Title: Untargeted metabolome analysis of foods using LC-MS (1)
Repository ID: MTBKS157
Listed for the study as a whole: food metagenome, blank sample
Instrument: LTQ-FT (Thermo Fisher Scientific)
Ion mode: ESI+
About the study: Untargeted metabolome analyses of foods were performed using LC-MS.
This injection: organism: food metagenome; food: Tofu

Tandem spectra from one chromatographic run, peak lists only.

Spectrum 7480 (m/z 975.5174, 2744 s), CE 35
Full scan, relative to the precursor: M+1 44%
959.535:185,958.757:1000,
957.474:121,956.276:188,
954.289:436,951.559:124,
949.485:335,947.568:194,
945.988:124,928.510:172,
927.834:196,915.377:190,
900.221:162,862.643:123,
828.479:154,813.355:216,
597.261:141,457.498:129

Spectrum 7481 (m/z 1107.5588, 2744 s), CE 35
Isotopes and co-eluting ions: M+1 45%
1097.648:61,1095.639:1000,
1091.772:115,1017.036:128,
994.508:39,928.458:154,
853.176:111,826.806:117,
764.767:39,660.366:246,
574.528:111,528.297:153,
447.321:367

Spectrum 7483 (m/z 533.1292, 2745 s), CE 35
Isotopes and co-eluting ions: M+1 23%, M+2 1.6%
285.113:1000

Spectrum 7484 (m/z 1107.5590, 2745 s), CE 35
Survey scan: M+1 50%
1086.533:1000,1062.961:331,
1036.509:217,926.007:871,
919.777:416,615.124:457,
502.432:138

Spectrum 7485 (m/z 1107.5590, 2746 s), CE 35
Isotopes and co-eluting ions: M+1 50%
1026.175:494,980.635:263,
928.097:724,885.086:327,
723.202:1000,567.324:384,
457.214:142

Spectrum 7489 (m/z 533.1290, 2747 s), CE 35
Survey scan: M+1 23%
285.202:1000

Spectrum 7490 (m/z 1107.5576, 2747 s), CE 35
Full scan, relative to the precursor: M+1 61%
1090.341:222,1064.220:239,
1039.566:470,975.399:599,
963.742:426,867.089:722,
747.133:1000,722.090:133,
633.562:114,597.312:490,
505.553:123,495.300:126,
452.382:175

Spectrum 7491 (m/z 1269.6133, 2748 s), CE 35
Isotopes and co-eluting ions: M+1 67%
1252.495:194,1248.251:819,
1206.522:100,1202.943:1000,
1139.471:75,1127.193:461,
1062.360:307,838.751:88,
820.173:849,737.743:207,
652.295:286,606.865:67,
435.390:303,399.472:206

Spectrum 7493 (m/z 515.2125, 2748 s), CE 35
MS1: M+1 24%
497.061:1000,496.450:109,
484.991:27,480.233:46,
479.202:81,456.526:50,
425.045:71,415.256:40,
353.216:102,341.307:22,
339.265:105,320.999:167,
317.128:25,302.066:27,
246.829:22,229.189:45

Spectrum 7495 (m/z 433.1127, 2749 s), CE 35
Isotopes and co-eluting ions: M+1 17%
271.080:1000

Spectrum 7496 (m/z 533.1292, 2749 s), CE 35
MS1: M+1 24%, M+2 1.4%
285.129:1000

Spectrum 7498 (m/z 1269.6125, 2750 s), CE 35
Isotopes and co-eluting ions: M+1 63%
1184.427:1000,1183.052:143,
1155.517:199,1095.880:709,
931.693:660,862.707:362,
594.369:474

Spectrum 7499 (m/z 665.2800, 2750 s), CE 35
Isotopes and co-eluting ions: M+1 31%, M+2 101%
647.195:1000,633.337:112,
632.707:32,615.236:202,
510.219:20

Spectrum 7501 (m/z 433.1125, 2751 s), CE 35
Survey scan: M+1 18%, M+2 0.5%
271.059:1000

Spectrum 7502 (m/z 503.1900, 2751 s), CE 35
325.224:25,323.154:90,
255.044:1000

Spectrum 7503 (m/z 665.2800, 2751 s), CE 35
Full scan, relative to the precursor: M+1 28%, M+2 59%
647.272:1000,633.200:130,
615.271:182

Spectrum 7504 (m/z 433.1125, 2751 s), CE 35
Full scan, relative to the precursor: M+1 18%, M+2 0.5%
272.130:258,271.105:1000

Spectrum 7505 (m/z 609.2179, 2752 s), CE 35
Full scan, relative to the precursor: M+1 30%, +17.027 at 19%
591.116:1000,590.361:549,
580.211:83,572.937:287,
565.368:155,511.275:235,
467.037:814,448.986:226,
371.372:172,367.237:148,
361.402:105,360.318:161,
341.977:285,265.101:256,
246.938:87,219.166:831,
201.159:104,188.996:109

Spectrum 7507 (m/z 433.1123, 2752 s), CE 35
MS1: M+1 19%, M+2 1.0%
271.079:1000

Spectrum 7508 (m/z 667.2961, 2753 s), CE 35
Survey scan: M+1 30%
649.251:73,648.182:39,
635.369:1000,631.321:77,
617.314:71,607.279:41,
599.289:51,591.357:36,
575.326:31,510.208:734,
496.141:87,478.158:119,
452.359:147,337.085:30

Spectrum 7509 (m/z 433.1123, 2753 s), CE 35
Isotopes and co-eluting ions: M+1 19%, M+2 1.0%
272.072:777,271.106:1000

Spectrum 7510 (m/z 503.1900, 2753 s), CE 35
341.007:21,325.231:28,
323.179:122,311.236:28,
255.099:1000

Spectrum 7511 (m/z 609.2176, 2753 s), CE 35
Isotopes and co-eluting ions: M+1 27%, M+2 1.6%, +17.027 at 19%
591.178:647,590.297:142,
573.105:222,561.512:103,
547.238:146,535.158:123,
513.381:147,466.971:1000,
449.114:158,446.337:105,
371.284:199,361.076:116,
360.274:107,353.194:155,
342.216:123,264.882:244,
220.989:107,219.146:911

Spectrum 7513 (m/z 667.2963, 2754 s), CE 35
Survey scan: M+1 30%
649.216:55,648.241:30,
635.359:1000,631.234:73,
617.299:85,607.237:34,
599.316:40,591.309:28,
575.241:23,510.177:657,
496.043:90,478.167:127,
452.389:132,337.272:36

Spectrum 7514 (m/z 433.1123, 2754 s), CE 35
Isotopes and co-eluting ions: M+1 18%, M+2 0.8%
272.099:656,271.091:1000

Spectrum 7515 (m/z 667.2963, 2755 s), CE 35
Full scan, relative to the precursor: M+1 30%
650.260:55,649.208:47,
636.308:940,635.342:1000,
632.316:80,631.245:58,
618.372:92,617.275:66,
607.275:48,600.301:44,
511.224:544,510.206:671,
497.180:51,496.078:77,
479.290:77,478.253:95,
453.261:89,452.289:120

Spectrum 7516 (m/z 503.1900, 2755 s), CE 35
341.095:23,325.254:61,
323.159:156,311.127:38,
255.066:1000,175.072:29

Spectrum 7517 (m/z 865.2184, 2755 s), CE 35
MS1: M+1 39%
852.192:412,850.753:238,
849.163:604,828.494:1000,
815.466:335,805.300:90,
784.714:160,783.111:126,
777.488:225,696.511:118,
579.199:191,576.435:106,
550.277:366,530.573:104,
469.652:186,406.313:166,
345.121:75,330.262:148

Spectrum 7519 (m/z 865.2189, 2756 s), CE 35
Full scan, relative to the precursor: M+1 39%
856.262:170,853.544:595,
847.318:1000,836.604:325,
834.470:430,833.363:218,
821.179:529,814.395:461,
811.798:683,803.233:474,
798.750:509,777.942:458,
663.030:177,544.651:178,
516.896:197,495.416:219,
373.259:273,289.049:164

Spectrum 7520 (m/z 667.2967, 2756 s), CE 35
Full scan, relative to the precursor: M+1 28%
649.239:79,648.210:56,
635.348:1000,631.364:71,
617.273:77,607.331:41,
599.351:39,591.247:23,
510.210:586,496.118:78,
478.211:94,452.267:120,
337.194:21
